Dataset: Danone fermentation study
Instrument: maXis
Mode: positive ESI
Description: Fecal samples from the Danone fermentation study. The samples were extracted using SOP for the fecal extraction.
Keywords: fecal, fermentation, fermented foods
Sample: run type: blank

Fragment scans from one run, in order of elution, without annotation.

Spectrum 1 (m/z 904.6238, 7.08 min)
<mzs>87.044 132.977 261.165 358.809 390.960 408.839 451.031 576.972 812.078 828.399 863.560 864.569 901.487 904.622</mzs>
<intensities>0.65 0.21 0.21 0.24 0.20 0.25 0.21 0.18 0.18 0.28 0.40 0.33 0.20 1.00</intensities>

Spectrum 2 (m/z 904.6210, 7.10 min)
<mzs>87.041 116.968 172.941 274.916 395.261 445.109 556.375 659.069 805.505 806.049 863.571 863.889 865.581 901.515</mzs>
<intensities>1.00 0.23 0.27 0.27 0.28 0.29 0.24 0.23 0.37 0.23 0.44 0.29 0.27 0.25</intensities>

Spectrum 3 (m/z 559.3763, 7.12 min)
<mzs>164.930 166.086 194.067 197.095 198.003 244.062 265.007 338.108 365.030 411.906 487.354 495.006 557.426 559.384</mzs>
<intensities>0.11 0.06 0.09 0.07 0.05 0.06 0.09 0.08 0.06 0.06 0.09 0.06 0.05 1.00</intensities>

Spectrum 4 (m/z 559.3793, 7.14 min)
<mzs>84.047 117.088 118.108 170.942 215.121 233.178 236.955 242.279 244.215 259.032 337.108 469.071 512.395 559.381</mzs>
<intensities>0.07 0.08 0.09 0.05 0.10 0.06 0.08 0.05 0.08 0.09 0.12 0.07 0.06 1.00</intensities>

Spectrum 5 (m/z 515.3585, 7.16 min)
<mzs>202.211 205.075 221.062 227.160 278.862 337.012 337.100 389.166 416.886 451.044 512.336 512.489 513.312 515.359</mzs>
<intensities>0.08 0.08 0.06 0.06 0.06 0.05 0.12 0.06 0.05 0.06 0.09 0.06 0.10 1.00</intensities>

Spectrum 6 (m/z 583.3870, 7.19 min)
<mzs>233.172 244.163 246.088 273.198 290.899 302.959 336.062 337.104 366.143 386.769 446.654 483.096 501.275 583.390</mzs>
<intensities>0.17 0.09 0.09 0.09 0.08 0.12 0.09 0.11 0.12 0.08 0.08 0.07 0.08 1.00</intensities>

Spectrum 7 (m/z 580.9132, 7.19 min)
<mzs>133.085 186.126 217.011 237.078 242.283 273.166 277.174 333.121 340.142 366.796 420.986 442.749 500.911 533.271</mzs>
<intensities>0.68 0.97 0.57 0.59 0.81 0.65 0.59 0.62 0.70 0.78 0.62 0.65 0.65 1.00</intensities>

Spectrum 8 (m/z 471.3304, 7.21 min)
<mzs>149.061 182.015 234.003 251.040 269.130 290.892 315.001 387.317 392.849 415.334 435.121 468.471 469.315 471.329</mzs>
<intensities>0.06 0.07 0.05 0.11 0.07 0.06 0.06 0.08 0.10 0.07 0.08 0.06 0.11 1.00</intensities>

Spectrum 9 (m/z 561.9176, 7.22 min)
<mzs>117.090 151.099 164.929 175.132 219.211 285.231 310.281 365.139 365.790 404.854 445.261 559.383 559.517 560.383</mzs>
<intensities>0.25 0.14 0.08 0.23 0.14 0.08 0.08 0.08 0.09 0.11 0.08 1.00 0.21 0.26</intensities>

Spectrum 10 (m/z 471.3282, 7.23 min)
<mzs>251.046 270.917 298.835 318.823 363.144 363.187 376.097 419.232 431.279 451.056 452.723 468.373 469.305 471.330</mzs>
<intensities>0.04 0.04 0.04 0.03 0.04 0.07 0.03 0.12 0.03 0.04 0.04 0.06 0.07 1.00</intensities>

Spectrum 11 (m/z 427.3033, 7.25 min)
<mzs>164.934 198.066 205.088 288.853 321.744 391.304 408.369 411.296 411.338 425.171 425.212 425.249 425.319 427.301</mzs>
<intensities>0.05 0.04 0.03 0.03 0.03 0.05 0.07 0.06 0.04 0.05 0.15 0.04 0.05 1.00</intensities>

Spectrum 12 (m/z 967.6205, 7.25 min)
<mzs>147.952 345.142 408.011 552.034 586.404 641.017 652.630 865.241 904.058 921.597 921.967 922.640 963.666 967.612</mzs>
<intensities>0.07 0.06 0.08 0.07 0.07 0.07 0.06 0.07 0.06 0.08 0.06 0.08 0.11 1.00</intensities>

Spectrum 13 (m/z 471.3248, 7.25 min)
<mzs>142.924 154.007 185.111 196.981 198.993 227.200 251.051 254.841 359.200 379.969 390.847 419.227 441.039 471.326</mzs>
<intensities>0.08 0.06 0.10 0.10 0.07 0.08 0.16 0.06 0.07 0.09 0.06 0.07 0.10 1.00</intensities>

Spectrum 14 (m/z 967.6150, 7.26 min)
<mzs>87.040 168.016 300.947 338.786 368.274 452.244 509.220 833.554 844.943 890.401 921.604 922.611 964.680 967.617</mzs>
<intensities>0.11 0.05 0.05 0.05 0.05 0.05 0.05 0.04 0.05 0.05 0.11 0.06 0.06 1.00</intensities>

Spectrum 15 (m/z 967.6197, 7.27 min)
<mzs>88.045 142.947 203.105 366.873 438.824 496.137 592.228 863.577 921.598 922.626 923.594 963.685 965.672 967.620</mzs>
<intensities>0.04 0.02 0.03 0.02 0.02 0.02 0.03 0.03 0.08 0.04 0.02 0.11 0.03 1.00</intensities>

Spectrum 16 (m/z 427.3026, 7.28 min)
<mzs>101.071 142.982 163.074 186.915 214.941 273.112 293.126 312.292 424.450 425.158 425.207 425.279 425.486 427.301</mzs>
<intensities>0.07 0.04 0.06 0.04 0.05 0.06 0.05 0.06 0.05 0.05 0.10 0.33 0.04 1.00</intensities>

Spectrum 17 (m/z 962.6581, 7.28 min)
<mzs>87.041 164.916 198.080 254.108 281.179 369.863 625.168 832.796 863.526 865.612 921.641 922.621 949.691 962.667</mzs>
<intensities>0.73 0.25 0.21 0.21 0.25 0.20 0.28 0.21 0.28 0.25 0.75 0.47 0.26 1.00</intensities>

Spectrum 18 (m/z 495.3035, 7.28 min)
<mzs>85.099 99.079 120.084 158.966 168.075 213.796 251.045 262.990 297.968 334.083 355.348 433.292 446.889 490.382</mzs>
<intensities>0.86 0.74 0.66 0.77 0.66 0.80 0.60 1.00 0.69 0.66 0.77 0.80 0.97 0.83</intensities>

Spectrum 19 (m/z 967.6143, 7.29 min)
<mzs>87.041 183.059 194.114 335.020 363.117 578.954 896.952 921.552 921.610 922.639 923.617 962.667 963.667 967.616</mzs>
<intensities>0.05 0.03 0.03 0.03 0.03 0.04 0.03 0.03 0.07 0.05 0.03 0.03 0.05 1.00</intensities>

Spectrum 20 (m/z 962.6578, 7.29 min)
<mzs>87.042 129.045 145.087 203.127 215.902 260.000 365.137 413.197 590.789 718.471 921.604 922.188 922.672 962.668</mzs>
<intensities>1.00 0.31 0.26 0.26 0.33 0.23 0.21 0.22 0.21 0.22 0.30 0.25 0.21 0.88</intensities>

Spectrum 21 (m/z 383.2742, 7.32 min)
<mzs>95.083 143.977 149.053 199.190 232.036 242.138 269.253 309.128 317.159 319.858 331.876 381.295 381.332 383.277</mzs>
<intensities>0.05 0.06 0.03 0.04 0.03 0.03 0.04 0.04 0.06 0.04 0.04 0.03 0.05 1.00</intensities>

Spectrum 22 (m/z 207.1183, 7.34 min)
<mzs>83.058 102.968 124.085 148.084 165.114 166.096 167.208</mzs>
<intensities>0.19 0.09 0.35 0.22 1.00 0.20 0.06</intensities>

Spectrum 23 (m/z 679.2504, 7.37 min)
<mzs>117.090 119.085 155.079 255.980 316.120 337.104 338.031 338.105 365.136 366.142 368.120 480.929 676.123 677.417</mzs>
<intensities>0.04 0.04 0.03 0.03 0.03 0.51 0.03 0.15 1.00 0.23 0.03 0.03 0.03 0.06</intensities>

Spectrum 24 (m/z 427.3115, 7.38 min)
<mzs>142.947 179.072 189.018 232.099 282.281 331.155 410.351 425.211 425.295 425.356 425.689</mzs>
<intensities>0.14 0.25 0.21 0.27 0.29 0.16 0.16 1.00 0.18 0.21 0.21</intensities>

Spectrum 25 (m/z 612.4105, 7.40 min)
<mzs>87.042 115.076 120.965 125.097 150.965 188.101 256.058 291.211 338.090 373.797 497.093 609.363 610.573 612.412</mzs>
<intensities>0.10 0.08 0.07 0.07 0.09 0.11 0.08 0.09 0.07 0.12 0.08 0.10 0.08 1.00</intensities>

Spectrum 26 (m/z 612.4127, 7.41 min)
<mzs>81.028 117.090 131.146 175.129 215.145 273.187 309.134 331.228 460.226 532.388 603.393 609.397 610.448 612.412</mzs>
<intensities>0.04 0.09 0.04 0.07 0.07 0.09 0.05 0.09 0.06 0.06 0.05 0.09 0.10 1.00</intensities>

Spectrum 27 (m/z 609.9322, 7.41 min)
<mzs>95.083 117.094 157.118 175.038 175.132 215.140 240.286 358.157 360.248 371.253 529.943 591.245 601.423 607.450</mzs>
<intensities>0.56 0.96 0.54 0.60 0.70 0.53 0.58 0.56 0.67 0.49 0.53 0.51 1.00 0.67</intensities>

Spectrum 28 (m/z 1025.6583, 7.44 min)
<mzs>87.047 88.049 226.115 261.114 291.033 337.101 501.058 577.034 610.971 633.393 979.666 1007.055 1021.725 1025.655</mzs>
<intensities>0.10 0.09 0.09 0.08 0.08 0.09 0.07 0.10 0.07 0.07 0.09 0.10 0.15 1.00</intensities>

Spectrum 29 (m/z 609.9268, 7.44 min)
<mzs>83.084 98.984 142.947 146.094 149.131 158.124 175.129 244.164 255.161 299.280 340.222 352.250 357.162 599.976</mzs>
<intensities>0.86 1.00 0.74 0.91 0.69 0.69 0.66 0.71 0.69 0.69 0.97 0.66 0.91 0.77</intensities>

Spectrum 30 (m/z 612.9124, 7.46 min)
<mzs>117.090 176.140 215.148 223.151 261.091 273.189 277.214 283.262 319.207 418.147 429.277 478.986 609.944 612.919</mzs>
<intensities>0.19 0.17 0.17 0.15 0.15 0.19 0.12 0.15 0.15 0.16 0.15 0.13 0.17 1.00</intensities>

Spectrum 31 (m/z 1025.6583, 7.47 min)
<mzs>87.042 143.174 221.084 221.118 263.185 619.325 921.609 979.655 980.661 1021.718 1022.706 1022.740 1023.711 1025.658</mzs>
<intensities>0.05 0.04 0.04 0.03 0.04 0.05 0.05 0.07 0.08 0.06 0.06 0.08 0.06 1.00</intensities>

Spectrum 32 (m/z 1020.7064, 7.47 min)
<mzs>87.043 203.107 258.163 288.831 337.111 359.782 365.136 382.860 524.661 772.057 781.444 979.660 989.871 1020.701</mzs>
<intensities>0.72 0.19 0.17 0.18 0.19 0.15 0.24 0.15 0.15 0.17 0.19 0.37 0.22 1.00</intensities>

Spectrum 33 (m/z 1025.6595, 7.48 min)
<mzs>87.042 207.066 281.097 360.884 404.747 489.010 517.305 526.262 783.740 937.631 979.658 980.660 1021.706 1025.659</mzs>
<intensities>0.09 0.04 0.05 0.05 0.04 0.07 0.05 0.04 0.05 0.06 0.11 0.09 0.13 1.00</intensities>

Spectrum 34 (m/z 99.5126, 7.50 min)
<mzs>89.000 97.009 98.007</mzs>
<intensities>0.44 1.00 0.33</intensities>

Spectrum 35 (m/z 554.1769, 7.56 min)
<mzs>223.064 225.045 226.042 266.995 281.050 283.029 285.007 297.080 299.059 355.065 371.099 372.106 373.090 551.632</mzs>
<intensities>0.81 0.59 0.20 0.18 0.15 0.17 0.37 0.30 0.53 0.51 1.00 0.34 0.21 0.23</intensities>

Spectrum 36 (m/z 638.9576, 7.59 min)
<mzs>87.039 117.090 186.122 186.887 284.256 310.312 329.302 335.344 337.102 389.267 399.006 504.992 635.467 637.403</mzs>
<intensities>0.56 1.00 0.69 0.54 0.59 0.50 0.54 0.54 0.85 0.91 0.59 0.70 0.72 0.65</intensities>

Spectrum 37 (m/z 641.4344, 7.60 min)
<mzs>117.089 186.126 215.140 273.186 291.220 337.107 476.326 527.735 605.807 630.427 638.614 638.958 639.457 641.436</mzs>
<intensities>0.15 0.07 0.03 0.12 0.03 0.08 0.03 0.04 0.04 0.07 0.03 0.03 0.05 1.00</intensities>

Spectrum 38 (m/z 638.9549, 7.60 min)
<mzs>89.060 117.088 166.092 166.123 198.130 206.970 285.252 302.220 337.103 357.285 464.060 632.325 635.554 638.957</mzs>
<intensities>0.34 0.93 0.36 0.34 0.43 0.55 0.34 0.47 0.46 0.34 0.57 0.45 0.41 1.00</intensities>

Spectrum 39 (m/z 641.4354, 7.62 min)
<mzs>117.088 117.965 155.005 175.132 186.133 273.191 311.294 366.141 429.285 630.430 638.958 639.635 639.901 641.433</mzs>
<intensities>0.07 0.03 0.05 0.08 0.05 0.04 0.04 0.05 0.05 0.05 0.06 0.03 0.04 1.00</intensities>

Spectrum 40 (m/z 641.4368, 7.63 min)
<mzs>101.075 117.087 164.934 178.117 186.126 215.148 255.158 329.193 338.109 429.291 563.283 638.963 639.621 641.436</mzs>
<intensities>0.06 0.07 0.10 0.05 0.05 0.11 0.05 0.06 0.07 0.05 0.05 0.14 0.05 1.00</intensities>

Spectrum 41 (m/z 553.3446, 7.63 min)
<mzs>87.044 173.099 223.064 225.047 225.118 229.144 258.170 338.107 529.999 530.343 533.185 550.628 551.614 553.348</mzs>
<intensities>0.11 0.08 0.12 0.10 0.11 0.08 0.14 0.08 0.13 0.09 0.09 0.71 0.12 1.00</intensities>

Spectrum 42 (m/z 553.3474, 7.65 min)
<mzs>87.044 115.961 200.120 203.128 296.329 297.090 298.325 299.084 337.100 371.105 527.997 550.625 551.627 553.349</mzs>
<intensities>0.17 0.09 0.08 0.08 0.10 0.08 0.08 0.09 0.17 0.09 0.08 0.52 0.29 1.00</intensities>

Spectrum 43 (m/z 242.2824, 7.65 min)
<mzs>85.100 110.148 113.132 124.936 161.103 163.034 164.992 196.973 240.235 242.283</mzs>
<intensities>0.13 0.03 0.03 0.06 0.05 0.02 0.02 0.03 0.03 1.00</intensities>

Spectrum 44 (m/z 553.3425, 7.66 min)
<mzs>87.043 89.062 225.042 229.142 234.157 283.186 299.035 371.102 527.992 550.634 551.365 551.558 551.636 553.347</mzs>
<intensities>0.21 0.07 0.09 0.08 0.07 0.08 0.09 0.12 0.08 0.61 0.07 0.12 0.22 1.00</intensities>

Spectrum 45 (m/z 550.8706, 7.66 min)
<mzs>87.043 115.955 200.121 292.225 296.868 298.342 299.351 308.165 337.101 399.252 528.987 530.354 538.017 548.400</mzs>
<intensities>1.00 0.12 0.20 0.11 0.10 0.14 0.12 0.15 0.10 0.13 0.14 0.10 0.13 0.13</intensities>

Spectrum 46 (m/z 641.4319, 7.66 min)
<mzs>117.089 118.089 122.062 175.132 177.013 242.190 244.158 255.146 340.260 365.130 446.293 503.320 630.920 641.437</mzs>
<intensities>0.08 0.07 0.07 0.13 0.07 0.06 0.16 0.09 0.07 0.07 0.07 0.10 0.06 1.00</intensities>

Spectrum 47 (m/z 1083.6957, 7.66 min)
<mzs>87.042 89.061 226.116 337.103 365.108 399.711 889.241 983.680 1037.700 1038.703 1039.686 1079.751 1080.760 1083.707</mzs>
<intensities>0.08 0.04 0.05 0.10 0.06 0.04 0.04 0.04 0.10 0.06 0.06 0.11 0.05 1.00</intensities>

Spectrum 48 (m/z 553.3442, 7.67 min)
<mzs>87.042 101.102 145.090 200.092 203.133 223.065 287.192 298.342 337.104 538.003 550.553 550.631 551.632 553.349</mzs>
<intensities>0.35 0.06 0.07 0.06 0.08 0.06 0.06 0.11 0.15 0.06 0.06 0.53 0.27 1.00</intensities>

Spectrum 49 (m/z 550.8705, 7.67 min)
<mzs>81.035 87.042 117.092 200.117 287.141 298.342 337.111 481.000 507.297 527.943 527.993 529.986 537.001 550.877</mzs>
<intensities>0.46 1.00 0.31 0.33 0.41 0.54 0.36 0.32 0.27 0.29 0.47 0.28 0.29 0.96</intensities>

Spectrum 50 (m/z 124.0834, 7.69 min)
<mzs>123.089 124.034 124.085</mzs>
<intensities>0.16 0.08 1.00</intensities>

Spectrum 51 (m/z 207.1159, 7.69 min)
<mzs>83.058 84.042 116.058 124.082 148.087 149.088 150.073 165.113 166.086 167.080 167.103</mzs>
<intensities>0.10 0.06 0.04 0.08 0.20 0.05 0.07 1.00 0.09 0.06 0.09</intensities>

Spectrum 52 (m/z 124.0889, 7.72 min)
<mzs>84.044 115.961 116.971 120.947 124.086</mzs>
<intensities>0.03 0.03 0.04 0.05 1.00</intensities>

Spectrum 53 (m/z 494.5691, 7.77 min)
<mzs>164.934 239.194 242.283 255.211 269.313 270.313 282.954 415.028 418.902 455.766 473.315 491.345 492.550 494.564</mzs>
<intensities>0.05 0.04 0.03 0.04 0.04 0.04 0.03 0.06 0.04 0.05 0.03 0.04 0.03 1.00</intensities>

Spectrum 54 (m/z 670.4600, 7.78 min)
<mzs>125.124 175.133 184.886 233.059 237.114 241.829 255.125 278.255 495.468 578.622 605.099 607.874 667.966 670.458</mzs>
<intensities>0.05 0.11 0.07 0.05 0.06 0.06 0.06 0.06 0.07 0.06 0.06 0.06 0.15 1.00</intensities>

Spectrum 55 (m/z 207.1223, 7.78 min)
<mzs>83.055 124.068 124.086 135.971 138.937 148.058 148.083 165.113 166.072 166.097 190.053 207.124</mzs>
<intensities>0.10 0.05 0.10 0.06 0.04 0.05 0.19 0.71 0.08 0.23 0.04 1.00</intensities>

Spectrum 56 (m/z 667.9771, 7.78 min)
<mzs>87.042 115.075 117.089 175.124 233.168 254.142 302.216 371.235 384.755 584.857 623.197 659.457 665.587 667.977</mzs>
<intensities>0.45 0.32 1.00 0.31 0.23 0.37 0.26 0.23 0.39 0.26 0.28 0.24 0.25 0.82</intensities>

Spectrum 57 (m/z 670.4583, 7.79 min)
<mzs>81.030 117.092 157.106 165.002 176.134 186.125 215.152 337.108 503.883 589.211 667.650 667.974 668.606 670.452</mzs>
<intensities>0.10 0.11 0.05 0.05 0.05 0.10 0.05 0.04 0.05 0.05 0.04 0.07 0.07 1.00</intensities>

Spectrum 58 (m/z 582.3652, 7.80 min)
<mzs>81.029 87.042 109.097 203.122 204.137 258.175 293.916 366.154 395.317 484.962 539.466 558.393 559.896 582.367</mzs>
<intensities>0.08 0.13 0.05 0.09 0.05 0.05 0.06 0.06 0.05 0.05 0.06 0.07 0.07 1.00</intensities>

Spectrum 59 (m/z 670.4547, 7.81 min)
<mzs>101.092 117.093 157.119 233.174 244.162 281.182 302.208 563.387 659.959 660.492 667.980 668.052 668.485 670.456</mzs>
<intensities>0.03 0.08 0.02 0.06 0.05 0.02 0.02 0.02 0.03 0.04 0.09 0.03 0.06 1.00</intensities>

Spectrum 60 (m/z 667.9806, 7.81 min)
<mzs>81.031 117.089 215.140 273.169 299.212 302.214 323.177 429.269 440.853 545.373 641.903 659.962 665.080 667.972</mzs>
<intensities>0.24 0.64 0.25 0.25 0.26 0.50 0.24 0.29 0.25 0.42 0.28 0.38 0.26 1.00</intensities>

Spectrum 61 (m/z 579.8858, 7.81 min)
<mzs>87.042 101.058 142.953 145.084 242.283 287.686 337.107 341.188 342.806 488.327 559.360 559.865 560.370 577.919</mzs>
<intensities>1.00 0.20 0.20 0.36 0.20 0.19 0.25 0.30 0.25 0.19 0.33 0.50 0.30 0.19</intensities>

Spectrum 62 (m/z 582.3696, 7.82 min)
<mzs>81.031 87.043 99.080 145.086 200.128 203.128 237.181 242.281 261.169 371.256 579.896 580.405 580.594 582.366</mzs>
<intensities>0.08 0.22 0.05 0.06 0.04 0.07 0.04 0.04 0.04 0.05 0.12 0.06 0.05 1.00</intensities>

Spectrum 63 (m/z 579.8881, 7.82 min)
<mzs>87.043 117.088 145.084 229.141 255.150 258.167 366.142 386.827 429.272 457.285 478.261 559.371 577.408 579.892</mzs>
<intensities>1.00 0.28 0.38 0.26 0.21 0.33 0.18 0.17 0.22 0.19 0.26 0.47 0.19 0.43</intensities>

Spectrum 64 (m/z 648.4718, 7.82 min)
<mzs>99.926 108.099 117.090 119.101 157.122 175.131 211.046 233.167 337.105 338.102 351.298 365.139 558.725 630.614</mzs>
<intensities>0.03 0.02 0.10 0.02 0.03 0.17 0.02 0.06 1.00 0.11 0.02 0.03 0.02 0.03</intensities>

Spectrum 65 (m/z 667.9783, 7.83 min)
<mzs>87.042 117.089 169.102 175.131 244.158 283.264 309.219 324.019 390.309 452.355 519.291 661.629 665.599 667.970</mzs>
<intensities>0.21 0.71 0.21 0.19 0.24 0.33 0.20 0.22 0.20 0.23 0.23 0.22 0.21 1.00</intensities>

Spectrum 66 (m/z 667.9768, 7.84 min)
<mzs>117.089 186.122 215.143 234.182 235.177 244.160 291.217 301.248 503.879 622.424 656.893 664.451 665.912 667.980</mzs>
<intensities>1.00 0.31 0.73 0.37 0.57 0.41 0.28 0.43 0.31 0.33 0.29 0.30 0.34 0.94</intensities>

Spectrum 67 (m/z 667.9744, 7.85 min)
<mzs>117.090 159.138 175.135 186.122 193.139 302.140 311.297 331.180 338.113 351.131 429.283 511.841 546.375 582.763</mzs>
<intensities>1.00 0.33 0.28 0.49 0.25 0.24 0.32 0.25 0.25 0.24 0.29 0.31 0.25 0.28</intensities>

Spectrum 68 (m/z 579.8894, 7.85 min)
<mzs>87.042 89.058 101.095 111.079 117.087 121.028 142.952 164.081 200.122 286.862 405.084 526.755 559.863 579.892</mzs>
<intensities>1.00 0.10 0.20 0.13 0.09 0.09 0.11 0.09 0.30 0.09 0.09 0.09 0.10 0.33</intensities>

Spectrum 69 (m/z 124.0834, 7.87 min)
<mzs>83.060 115.964 116.971 124.086</mzs>
<intensities>0.13 0.04 0.02 1.00</intensities>

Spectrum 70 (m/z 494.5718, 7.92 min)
<mzs>125.097 179.063 218.994 231.165 242.283 270.319 293.209 310.055 311.154 339.787 390.170 446.739 492.552 494.565</mzs>
<intensities>0.02 0.02 0.02 0.02 0.03 0.02 0.03 0.03 0.02 0.02 0.03 0.04 0.05 1.00</intensities>

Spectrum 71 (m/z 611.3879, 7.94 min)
<mzs>87.043 100.078 175.128 265.213 287.188 310.299 337.103 447.315 467.445 557.891 589.384 608.898 609.418 611.394</mzs>
<intensities>0.30 0.09 0.11 0.07 0.08 0.09 0.11 0.08 0.11 0.11 0.09 0.13 0.14 1.00</intensities>

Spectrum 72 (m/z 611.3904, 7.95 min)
<mzs>81.028 87.043 163.079 229.148 319.210 532.404 588.393 601.435 608.831 608.904 608.935 609.411 609.747 611.395</mzs>
<intensities>0.07 0.20 0.05 0.10 0.05 0.06 0.06 0.05 0.05 0.17 0.13 0.13 0.08 1.00</intensities>

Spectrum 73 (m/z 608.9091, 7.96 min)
<mzs>81.030 87.042 117.092 137.101 145.084 157.126 159.137 200.121 258.169 261.169 440.869 470.321 533.338 608.911</mzs>
<intensities>0.24 1.00 0.54 0.29 0.36 0.24 0.22 0.49 0.51 0.56 0.29 0.28 0.22 0.98</intensities>

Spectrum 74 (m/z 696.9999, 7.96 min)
<mzs>177.136 184.954 215.144 229.119 270.709 337.103 365.134 447.785 611.417 641.537 688.503 688.987 694.628 696.998</mzs>
<intensities>0.25 0.25 0.30 0.29 0.31 1.00 0.29 0.25 0.28 0.32 0.46 0.31 0.25 0.29</intensities>

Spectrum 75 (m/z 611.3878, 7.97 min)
<mzs>87.042 117.091 200.120 203.127 229.144 259.153 287.693 588.873 589.411 596.807 608.913 609.345 609.412 611.388</mzs>
<intensities>0.22 0.03 0.05 0.03 0.10 0.02 0.02 0.03 0.02 0.03 0.17 0.04 0.18 1.00</intensities>

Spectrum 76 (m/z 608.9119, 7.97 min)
<mzs>87.044 88.043 99.067 157.121 175.133 200.114 203.128 287.694 299.206 316.209 540.207 588.386 599.947 608.908</mzs>
<intensities>1.00 0.16 0.20 0.15 0.17 0.26 0.25 0.29 0.16 0.15 0.16 0.23 0.16 0.55</intensities>

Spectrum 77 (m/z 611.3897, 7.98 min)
<mzs>87.042 145.083 198.122 200.125 203.127 229.143 230.149 262.186 337.099 475.293 606.387 608.910 609.412 611.387</mzs>
<intensities>0.28 0.04 0.02 0.02 0.06 0.02 0.02 0.02 0.03 0.03 0.03 0.24 0.08 1.00</intensities>

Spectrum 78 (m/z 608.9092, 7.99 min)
<mzs>81.069 87.042 159.071 175.131 200.119 203.124 216.921 313.743 470.037 488.481 588.382 588.885 606.916 608.917</mzs>
<intensities>0.16 1.00 0.13 0.19 0.24 0.30 0.14 0.15 0.17 0.14 0.14 0.17 0.17 0.20</intensities>

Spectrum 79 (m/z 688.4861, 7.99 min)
<mzs>117.090 159.135 175.132 186.125 215.143 233.171 244.167 245.145 255.161 273.182 291.216 331.228 337.106 397.391</mzs>
<intensities>1.00 0.10 0.53 0.22 0.33 0.20 0.13 0.10 0.11 0.17 0.18 0.14 0.14 0.10</intensities>

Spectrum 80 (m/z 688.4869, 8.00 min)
<mzs>81.028 99.080 117.090 157.122 175.133 186.122 187.128 233.169 234.184 244.167 273.184 274.192 337.101 338.105</mzs>
<intensities>0.17 0.20 0.64 0.17 1.00 0.46 0.27 0.31 0.19 0.30 0.19 0.20 0.31 0.21</intensities>

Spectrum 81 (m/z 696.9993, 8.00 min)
<mzs>117.089 186.125 215.145 233.174 239.946 244.166 273.189 289.101 291.214 337.109 660.988 676.005 688.476 697.001</mzs>
<intensities>0.40 0.14 0.14 0.36 0.14 0.29 0.26 0.15 0.12 0.43 0.13 0.12 0.16 1.00</intensities>

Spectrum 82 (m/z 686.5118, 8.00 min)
<mzs>87.043 108.086 115.075 117.091 175.134 176.136 186.118 215.144 233.173 244.159 273.165 282.279 291.215 683.790</mzs>
<intensities>0.08 0.16 0.19 1.00 0.23 0.09 0.09 0.16 0.23 0.07 0.08 0.08 0.12 0.08</intensities>

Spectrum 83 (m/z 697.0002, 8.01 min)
<mzs>175.132 184.785 186.125 215.142 233.178 244.165 273.188 337.106 371.242 611.919 672.779 688.474 695.488 697.001</mzs>
<intensities>0.33 0.21 0.21 0.43 0.21 0.29 0.39 0.46 0.24 0.20 0.23 0.47 0.21 1.00</intensities>

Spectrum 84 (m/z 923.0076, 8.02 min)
<mzs>247.931 250.913 321.929 341.928 433.944 543.962 545.953 565.959 657.972 677.974 678.972 789.987 790.992 923.012</mzs>
<intensities>0.09 0.07 0.18 0.06 0.07 0.07 0.05 0.18 0.06 0.35 0.08 0.52 0.07 1.00</intensities>

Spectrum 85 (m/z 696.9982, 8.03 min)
<mzs>117.088 175.134 215.144 233.177 244.167 273.183 299.728 302.213 313.196 337.107 679.451 688.477 688.978 697.004</mzs>
<intensities>0.77 0.79 0.39 0.39 0.28 0.50 0.22 0.49 0.35 0.58 0.23 0.41 0.25 1.00</intensities>

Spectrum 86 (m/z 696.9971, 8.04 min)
<mzs>108.084 117.090 175.136 186.121 233.176 244.167 244.212 245.174 262.207 291.211 337.097 689.486 694.520 696.993</mzs>
<intensities>0.20 0.99 0.21 0.34 0.28 0.26 0.20 0.20 0.21 0.27 0.17 0.25 0.24 1.00</intensities>

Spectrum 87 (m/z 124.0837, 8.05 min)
<mzs>82.064 83.058 84.044 102.932 116.970 124.086</mzs>
<intensities>0.07 0.08 0.14 0.05 0.05 1.00</intensities>

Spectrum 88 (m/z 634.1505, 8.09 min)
<mzs>168.985 169.045 241.963 283.266 285.028 325.379 337.110 356.071 371.108 372.102 375.117 537.294 631.403 634.147</mzs>
<intensities>0.13 0.09 0.12 0.16 0.23 0.12 0.16 0.22 0.15 0.11 0.12 0.12 0.11 1.00</intensities>

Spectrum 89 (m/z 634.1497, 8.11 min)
<mzs>87.041 227.041 255.151 285.086 301.053 361.035 374.089 376.172 389.246 390.272 408.720 550.987 631.414 634.156</mzs>
<intensities>0.31 0.16 0.13 0.15 0.13 0.18 0.18 0.12 0.14 0.12 0.19 0.13 0.19 1.00</intensities>

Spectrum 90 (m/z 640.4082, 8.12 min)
<mzs>81.030 87.042 117.090 142.063 200.112 220.899 309.173 337.104 617.402 617.919 633.910 637.928 638.440 640.411</mzs>
<intensities>0.05 0.34 0.05 0.05 0.03 0.03 0.04 0.06 0.05 0.05 0.05 0.20 0.21 1.00</intensities>

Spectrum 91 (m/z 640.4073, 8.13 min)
<mzs>86.104 87.043 200.115 203.125 229.149 258.171 283.265 617.393 617.931 637.937 638.384 638.439 638.636 640.410</mzs>
<intensities>0.04 0.24 0.07 0.04 0.06 0.04 0.04 0.06 0.09 0.09 0.04 0.22 0.04 1.00</intensities>
